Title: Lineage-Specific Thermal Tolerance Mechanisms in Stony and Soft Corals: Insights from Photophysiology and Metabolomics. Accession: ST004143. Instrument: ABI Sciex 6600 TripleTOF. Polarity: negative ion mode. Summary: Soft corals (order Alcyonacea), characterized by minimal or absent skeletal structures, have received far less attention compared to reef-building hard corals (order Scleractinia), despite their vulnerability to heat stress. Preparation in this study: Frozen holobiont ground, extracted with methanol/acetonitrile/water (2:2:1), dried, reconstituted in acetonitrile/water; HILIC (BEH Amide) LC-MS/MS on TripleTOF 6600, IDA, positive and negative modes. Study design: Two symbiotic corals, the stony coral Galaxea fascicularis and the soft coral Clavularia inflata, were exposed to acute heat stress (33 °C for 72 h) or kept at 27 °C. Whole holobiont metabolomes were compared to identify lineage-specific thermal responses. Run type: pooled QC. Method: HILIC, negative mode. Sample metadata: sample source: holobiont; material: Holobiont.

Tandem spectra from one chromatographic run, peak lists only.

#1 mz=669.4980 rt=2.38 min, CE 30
59.0143 12
464.2856 17
464.3066 165
505.1698 66
507.2032 9
531.1804 91
532.1684 45
533.1666 584
537.2023 41
549.1877 18
550.1887 28
565.2078 376
565.2386 19
601.2835 58
608.1905 19
609.1792 165
609.2001 160
669.4980 999

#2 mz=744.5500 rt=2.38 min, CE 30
168.0419 50
255.2246 37
255.2340 37
281.2411 148
281.2567 45
293.1843 59
297.1680 66
325.2026 395
436.3033 48
482.3122 17
680.9521 30
680.9766 80
744.5451 999

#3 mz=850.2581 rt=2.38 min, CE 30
327.2384 26
607.1683 124
607.2011 18
667.1768 74
667.2053 223
772.5069 90
772.5212 90
776.5413 299
776.5623 999

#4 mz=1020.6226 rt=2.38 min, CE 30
61.9900 900
275.2010 259
301.2137 397
303.2232 36
379.1320 202
397.1357 331
655.3353 266
658.3468 614
681.3275 434
683.3499 163
684.3711 326
702.3810 55
957.5516 193
960.5474 387
960.5844 999

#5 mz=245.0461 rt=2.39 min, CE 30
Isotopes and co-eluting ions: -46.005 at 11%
43.0187 44
45.9958 36
59.0140 139
61.9882 999
72.0112 11
91.0564 38
95.9508 112
96.9586 185
99.9631 40
140.9876 143
156.9799 84
170.0333 35

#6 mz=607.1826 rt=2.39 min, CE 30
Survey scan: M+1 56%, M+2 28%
61.9880 24
492.3289 61
492.3575 27
503.1770 56
505.1855 83
508.3453 28
531.1651 999
535.1898 25
546.3402 13
547.1529 61
563.1913 75
563.2152 13
580.3500 70
580.3684 26

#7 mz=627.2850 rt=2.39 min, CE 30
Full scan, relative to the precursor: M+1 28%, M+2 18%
328.2411 15
531.1572 24
540.3085 10
553.3161 50
565.1932 35
595.1664 36
595.1878 15
625.3155 48
627.2879 999

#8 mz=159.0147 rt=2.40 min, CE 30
59.0153 598
60.9963 106
69.0384 730
97.0280 999

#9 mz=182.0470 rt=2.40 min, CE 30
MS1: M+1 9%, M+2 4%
79.9553 216
95.9517 95
96.9610 999
98.9601 96

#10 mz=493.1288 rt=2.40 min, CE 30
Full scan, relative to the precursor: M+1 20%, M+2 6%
61.9884 999
97.0285 30
126.0529 23
281.2450 34

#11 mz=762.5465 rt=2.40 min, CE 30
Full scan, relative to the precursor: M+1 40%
59.0147 11
225.1879 37
239.2007 11
253.2171 30
255.2261 14
303.2273 38
559.4673 179
608.1757 35
688.4255 124
688.4936 999
702.5413 19
762.5449 40

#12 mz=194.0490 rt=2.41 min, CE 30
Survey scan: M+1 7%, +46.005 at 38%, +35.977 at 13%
96.9639 999

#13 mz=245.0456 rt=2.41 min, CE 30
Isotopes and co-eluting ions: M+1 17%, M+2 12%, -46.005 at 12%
45.9954 21
59.0149 91
61.9880 999
87.0096 19
92.0508 20
95.9498 91
96.9587 61
155.0340 19
171.0322 27

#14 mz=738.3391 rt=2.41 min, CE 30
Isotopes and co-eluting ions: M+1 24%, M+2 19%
319.2282 21
535.4756 26
555.2857 999
664.4430 14

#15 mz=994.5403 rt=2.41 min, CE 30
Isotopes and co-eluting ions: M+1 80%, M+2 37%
61.9882 45
379.1353 5
397.1328 6
655.3257 14
656.3442 26
657.3350 7
658.3522 29
675.3511 29
682.3506 7
934.5527 52
934.5902 14
958.5714 15
994.5391 999

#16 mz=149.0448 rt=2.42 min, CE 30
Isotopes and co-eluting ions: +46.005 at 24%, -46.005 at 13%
59.0133 999

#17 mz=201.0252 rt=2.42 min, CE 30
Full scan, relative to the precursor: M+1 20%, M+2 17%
59.0144 999
113.0486 11

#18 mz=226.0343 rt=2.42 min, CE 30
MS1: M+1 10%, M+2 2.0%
40.0212 93
57.9764 280
61.9883 174
92.0494 282
94.0688 999
97.0305 362
107.0024 228
108.0129 535
122.0262 81
123.0312 571
138.0570 562
161.0444 420

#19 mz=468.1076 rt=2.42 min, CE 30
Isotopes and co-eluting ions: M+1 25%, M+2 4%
97.0340 68
112.0400 145
125.0240 999
160.0382 348
256.2386 440
358.1151 780

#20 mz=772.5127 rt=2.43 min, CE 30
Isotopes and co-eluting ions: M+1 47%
325.1958 56
772.5136 999

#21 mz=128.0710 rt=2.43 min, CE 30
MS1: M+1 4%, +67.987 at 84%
41.0051 999

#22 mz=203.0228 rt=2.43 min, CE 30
59.0139 999
71.0121 25

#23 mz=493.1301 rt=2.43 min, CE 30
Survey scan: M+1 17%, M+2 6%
61.9886 999
112.0422 31
148.0071 12
281.2567 32

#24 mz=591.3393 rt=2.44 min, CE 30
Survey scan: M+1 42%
94.0303 37
213.0143 84
393.2465 153
478.2651 56
478.2885 999
478.3297 84
514.2914 539
532.3057 801
559.2959 91
559.3231 319
559.3329 91
564.3259 122
564.3499 153
591.3430 156

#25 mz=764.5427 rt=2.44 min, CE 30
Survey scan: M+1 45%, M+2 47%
227.1995 38
255.2287 29
480.3176 15
560.4695 22
561.4724 62
561.4990 71
690.5164 999
690.5632 30
737.2672 12
764.5335 76

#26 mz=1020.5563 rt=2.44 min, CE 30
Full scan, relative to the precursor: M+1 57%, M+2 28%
61.9886 315
276.2030 15
277.2074 21
379.1222 34
397.1280 17
415.1440 16
656.3080 11
657.3371 30
658.3465 22
675.3391 16
681.3445 16
682.3514 28
683.3591 14
700.3608 23
701.3815 12
958.5732 22
960.5817 228
1020.5602 999

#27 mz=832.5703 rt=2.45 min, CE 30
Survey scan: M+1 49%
363.2549 19
364.1897 8
413.2909 10
418.2751 7
436.2738 10
587.4000 9
744.4820 76
758.5979 15
758.6276 10
782.5966 7
800.5479 164
832.5771 999

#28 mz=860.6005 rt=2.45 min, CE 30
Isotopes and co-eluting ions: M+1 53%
283.1926 8
363.2481 13
364.1856 5
413.2798 6
464.3192 11
772.5189 55
786.5675 12
810.5889 7
828.5741 124
832.5959 18
857.8511 7
860.6064 999

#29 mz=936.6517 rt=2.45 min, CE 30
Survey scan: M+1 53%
302.2154 36
397.1273 76
398.1335 32
448.3227 93
466.3310 51
633.4769 96
655.3343 79
700.3771 31
774.5317 999
814.5805 96
814.6025 242
830.5858 51
846.5997 124
846.6235 323
862.6190 821
876.6278 686
876.6860 52
936.6564 352

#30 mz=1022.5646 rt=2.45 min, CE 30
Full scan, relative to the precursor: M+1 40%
61.9891 102
397.1407 7
659.3555 19
708.3572 25
962.5946 152
1022.5561 999

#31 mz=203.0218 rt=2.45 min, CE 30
59.0139 999

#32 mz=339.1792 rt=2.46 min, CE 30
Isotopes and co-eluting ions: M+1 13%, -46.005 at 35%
167.1066 999

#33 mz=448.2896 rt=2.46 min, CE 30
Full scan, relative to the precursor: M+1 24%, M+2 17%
61.9883 126
265.1489 999
292.1701 182

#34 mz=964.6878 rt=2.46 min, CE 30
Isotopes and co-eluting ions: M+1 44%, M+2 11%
349.1722 32
365.2691 49
379.1272 17
476.3420 188
802.5383 330
802.5579 306
802.5863 183
842.6138 288
842.6594 125
874.6528 383
874.6900 77
890.6454 747
890.6903 51
904.6520 999
904.7170 104
964.6912 389

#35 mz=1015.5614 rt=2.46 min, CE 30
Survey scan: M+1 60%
273.1859 41
301.2138 67
379.1270 35
397.1334 278
415.1439 56
653.3162 66
653.3361 14
671.3318 40
681.3504 111
699.3616 999
699.4200 12
757.2980 12
832.5617 97
832.5858 56
955.5359 320

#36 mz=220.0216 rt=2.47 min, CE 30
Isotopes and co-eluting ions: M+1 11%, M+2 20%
59.0164 10
61.9898 67
79.9560 59
96.9583 830
98.9553 144
168.0336 999
170.0219 103
170.0410 17
205.1246 94

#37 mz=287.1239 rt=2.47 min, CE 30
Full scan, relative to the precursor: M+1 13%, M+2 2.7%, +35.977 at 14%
42.0001 730
61.9873 296
99.0147 249
112.0446 265
130.0861 999
141.1059 446
169.0966 488

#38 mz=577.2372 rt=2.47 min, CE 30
302.1460 35
346.2222 113
393.2366 80
462.2909 999
462.3118 162
462.3473 22
478.3014 44
490.3059 246
539.2551 23
550.2924 201
550.3180 521

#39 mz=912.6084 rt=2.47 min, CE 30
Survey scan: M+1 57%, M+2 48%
531.1600 14
686.4300 16
743.5280 57
774.5336 10
813.5911 14
828.5892 14
828.6183 79
830.5671 24
830.6140 22
838.6082 14
860.6117 21
862.6171 999
912.6165 526

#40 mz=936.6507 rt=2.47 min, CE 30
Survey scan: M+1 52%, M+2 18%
365.2741 29
448.3194 144
466.3204 33
466.3494 31
589.4117 45
633.4771 55
774.5018 71
774.5315 645
814.6098 428
830.5878 87
846.5890 29
846.6249 241
859.8749 29
862.5521 29
862.6205 999
862.6821 36
876.6307 535
936.6644 365

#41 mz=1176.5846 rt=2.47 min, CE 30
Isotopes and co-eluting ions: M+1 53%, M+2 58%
168.0352 68
218.0244 302
218.0669 17
220.0275 17
327.2277 16
655.3260 22
983.5633 45
991.5046 87
993.5154 390
993.5449 999
1056.5415 28
1176.5983 90

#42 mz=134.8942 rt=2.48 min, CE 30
92.0277 119
99.9254 999

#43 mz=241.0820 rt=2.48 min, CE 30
59.0137 999
149.0420 680
163.0339 712

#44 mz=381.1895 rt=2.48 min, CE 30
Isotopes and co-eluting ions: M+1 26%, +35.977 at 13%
43.0197 427
59.0131 999
83.0483 593
174.0313 572
220.0775 643
243.1077 338
301.1674 376

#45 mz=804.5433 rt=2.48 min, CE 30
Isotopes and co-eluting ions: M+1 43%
255.1607 6
281.2458 7
303.2278 40
305.2481 11
335.2148 13
385.2507 21
418.2870 5
436.2735 19
716.4429 60
730.5684 179
730.6124 11
746.4951 7
752.5624 167
754.5657 124
772.5131 130
772.5656 36
804.5419 999

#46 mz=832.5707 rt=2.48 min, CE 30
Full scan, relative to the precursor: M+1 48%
363.2552 10
364.1878 6
418.2702 5
436.2820 9
464.3364 5
630.4020 7
744.4898 75
758.6003 8
780.5910 12
782.5278 29
782.5917 8
800.5474 152
804.5491 7
814.5917 8
829.9080 6
832.5721 999

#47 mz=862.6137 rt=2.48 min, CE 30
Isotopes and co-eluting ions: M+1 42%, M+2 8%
363.2524 22
447.3016 10
448.3108 31
466.3307 17
732.5168 13
774.5380 67
788.4799 54
800.5240 10
800.5478 10
800.5716 10
810.5781 16
812.5649 21
812.5949 19
830.5629 28
830.5826 52
830.6109 90
832.5762 61
862.6190 999

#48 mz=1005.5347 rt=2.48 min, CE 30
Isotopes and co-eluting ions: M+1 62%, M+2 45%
287.2083 5
301.2131 9
380.1200 6
397.1333 26
681.3400 8
700.3682 8
933.5514 8
959.5502 8
969.5604 9
990.3481 8
993.5410 510
1005.5395 999

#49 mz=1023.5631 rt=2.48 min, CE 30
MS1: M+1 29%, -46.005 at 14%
61.9891 10
963.6052 44
987.4929 12
1009.5601 9
1023.5669 999

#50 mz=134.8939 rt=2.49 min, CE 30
99.9249 999
134.8963 398

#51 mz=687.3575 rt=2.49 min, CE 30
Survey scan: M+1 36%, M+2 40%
439.2624 45
440.2856 31
466.2747 48
467.2876 27
481.3122 15
624.3721 536
651.3848 999
687.3489 99

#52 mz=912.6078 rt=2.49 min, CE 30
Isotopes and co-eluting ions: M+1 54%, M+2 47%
379.1327 12
466.3431 19
633.4737 12
651.3747 16
658.3450 13
743.5325 81
769.5403 31
774.5291 55
828.6077 157
830.5891 61
860.6154 18
862.6184 999
862.6871 32
912.6028 464

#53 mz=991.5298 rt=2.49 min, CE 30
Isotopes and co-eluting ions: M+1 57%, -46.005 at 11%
275.1999 16
379.1226 7
397.1328 19
655.3337 44
673.3441 20
681.3470 7
699.3620 16
931.5425 47
991.5255 999

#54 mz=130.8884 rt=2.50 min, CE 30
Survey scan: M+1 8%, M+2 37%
130.8927 999

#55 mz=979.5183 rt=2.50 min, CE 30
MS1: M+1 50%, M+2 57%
397.1335 6
655.3041 5
673.3431 7
932.5393 11
933.5702 7
943.5645 17
979.5239 999

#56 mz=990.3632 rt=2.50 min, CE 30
273.1887 178
275.1872 101
301.2123 114
379.1341 91
397.1316 579
628.3152 117
653.2886 96
653.3227 120
654.3148 120
655.3340 288
656.3535 240
673.3364 999
674.3473 681
674.3762 109
930.5320 928
930.5629 314
930.6418 114
957.5695 87

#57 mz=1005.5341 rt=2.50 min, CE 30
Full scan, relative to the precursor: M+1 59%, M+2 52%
681.3289 7
958.6197 5
959.5671 6
1002.3093 7
1005.5359 999

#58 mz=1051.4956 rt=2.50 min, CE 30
92.9268 665
94.9204 57
759.3033 116
991.6530 79
1005.5351 999
1015.5042 642

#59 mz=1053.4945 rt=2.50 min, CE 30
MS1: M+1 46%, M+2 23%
92.9276 332
94.9237 474
96.9201 31
144.8742 57
993.4922 247
1015.4959 699
1017.5134 999

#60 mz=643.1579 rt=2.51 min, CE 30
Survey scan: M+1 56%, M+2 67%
503.1642 12
503.1809 26
505.1872 11
531.1709 999
535.2035 11
549.1689 11
563.1947 88
575.1694 17
607.1893 577
641.1142 14
643.1602 811

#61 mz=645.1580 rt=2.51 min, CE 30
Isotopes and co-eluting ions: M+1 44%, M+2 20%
503.1683 19
505.1787 33
507.1939 14
531.1671 627
531.2457 10
532.1693 23
533.1649 466
535.1970 16
537.2095 20
551.1907 23
563.1915 69
565.1833 34
565.2062 37
577.1581 30
607.1845 321
609.1834 311
643.1493 11
645.1593 999

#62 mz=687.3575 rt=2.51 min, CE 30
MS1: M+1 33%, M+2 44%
439.2668 39
466.2762 38
533.1443 10
624.3725 597
651.3803 999
660.3586 17
687.3539 137

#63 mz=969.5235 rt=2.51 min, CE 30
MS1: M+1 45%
967.5278 25
969.5281 999

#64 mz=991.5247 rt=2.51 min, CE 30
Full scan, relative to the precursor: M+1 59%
275.2024 12
379.1244 10
397.1340 19
655.3362 35
673.3485 16
681.3542 5
699.3593 18
931.5458 42
969.5357 14
991.5246 999

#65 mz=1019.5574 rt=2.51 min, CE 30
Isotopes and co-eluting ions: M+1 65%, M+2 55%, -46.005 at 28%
301.2180 13
379.1234 11
397.1270 11
397.1436 9
655.3348 13
656.3344 10
657.3434 16
673.3456 7
675.3579 9
681.3645 13
682.3545 10
683.3494 9
699.3693 10
700.3688 7
959.5737 120
983.5604 9
991.5225 82
1019.5579 999

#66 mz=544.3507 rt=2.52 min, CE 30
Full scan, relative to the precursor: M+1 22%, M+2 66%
162.0231 31
492.3531 54
494.3678 999
494.3922 71

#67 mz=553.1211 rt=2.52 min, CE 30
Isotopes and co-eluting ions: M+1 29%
113.0249 31
141.0163 146
141.0546 47
155.0704 116
156.0673 25
174.0036 52
256.0687 47
281.0617 66
286.0204 17
286.0464 382
300.0642 999
428.0727 335
442.0916 763

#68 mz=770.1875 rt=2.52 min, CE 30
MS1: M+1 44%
519.1761 19
563.1561 131
645.1437 86
658.1466 98
690.1859 33
690.2159 78
734.1644 69
734.2162 999

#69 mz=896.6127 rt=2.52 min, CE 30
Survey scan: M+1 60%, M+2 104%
686.4354 25
771.5428 67
814.5948 179
822.6047 55
846.6113 999
846.6859 70

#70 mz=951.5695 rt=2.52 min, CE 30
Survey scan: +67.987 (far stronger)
921.5419 9
951.5767 999

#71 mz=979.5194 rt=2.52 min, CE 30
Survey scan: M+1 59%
287.2041 5
667.3340 6
943.5338 8
951.5294 6
951.5911 9
976.3731 25
979.5247 999

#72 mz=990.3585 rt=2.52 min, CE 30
273.1819 47
274.1806 68
275.2109 68
276.2012 68
301.2222 28
397.1380 429
398.1360 212
653.3355 241
654.3194 63
654.3317 73
655.3331 63
656.3365 136
656.3580 157
673.3444 661
674.3465 999
682.3568 86
930.5242 999
979.5210 308

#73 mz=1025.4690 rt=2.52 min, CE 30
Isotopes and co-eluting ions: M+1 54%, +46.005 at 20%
92.9270 999
94.9247 332
305.0876 216
989.4639 487
989.4767 97
989.4924 536
989.5343 390

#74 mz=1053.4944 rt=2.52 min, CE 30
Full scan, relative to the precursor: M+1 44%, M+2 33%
92.9269 179
94.9239 414
1015.5012 407
1015.5294 61
1017.5082 999
